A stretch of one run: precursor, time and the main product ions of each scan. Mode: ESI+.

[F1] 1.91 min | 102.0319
strong (>30%): 79.0178 88.0223 97.0282 98.0275
medium (5-30%): 100.0295

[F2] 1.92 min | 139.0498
strong (>30%): 80.9397 102.9716 116.9632 120.9745 121.0336 121.9188 139.0474

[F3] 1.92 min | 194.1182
strong (>30%): 133.0814 133.9290 151.1010 170.9732 174.9787 176.9300 194.1143
medium (5-30%): 121.0620 175.0944 191.9239

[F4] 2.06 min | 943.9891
strong (>30%): 943.9908
medium (5-30%): 433.0817 478.9229 495.1019 533.0425 573.8115 590.2518 595.9841 675.9673 727.0748

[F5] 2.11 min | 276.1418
strong (>30%): 111.0815 116.0323 162.0370 188.0701 205.1261 243.1579 246.0588 257.1929 260.1215 276.1444

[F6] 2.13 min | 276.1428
strong (>30%): 116.0371 139.1110 162.0442 172.1111 205.0943 221.0846 246.0620 257.2504 258.1476 276.1425

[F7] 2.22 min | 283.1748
strong (>30%): 89.0592 133.0896 181.0526 188.0796 239.1604 243.0218 260.0929 264.1611 283.1790
medium (5-30%): 185.0818

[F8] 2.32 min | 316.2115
strong (>30%): 102.0906 185.0866 194.0587 197.0815 198.0866 223.0991 232.0748 263.0828 281.1021 316.2123

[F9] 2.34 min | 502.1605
strong (>30%): 243.1269 502.1617
medium (5-30%): 118.0839 133.0608 200.0865 212.1060 221.0372 371.1316 381.1247 467.1796

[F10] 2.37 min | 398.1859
strong (>30%): 104.1064 123.0430 167.0679 168.1103 284.1539 289.1554 294.1699 298.1040 352.1843 398.1904

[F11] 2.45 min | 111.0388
strong (>30%): 77.9962 79.0161 87.0022 88.0223 89.9878 96.0204 97.0263 99.0119 100.0355
weak (<5%): 90.9996

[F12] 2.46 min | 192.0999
strong (>30%): 103.0604 131.9441 157.0826 168.9414 192.1019
medium (5-30%): 105.9564 115.0342 173.0042 176.0427 183.0507

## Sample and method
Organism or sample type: Homo sapiens
Instrument: maXis
Clinical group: healthy
Treatment: personal products resumed
Material: skin swab, Arm
Method: C18 positive ESI, maXis Q-TOF
Time: week 9
Study: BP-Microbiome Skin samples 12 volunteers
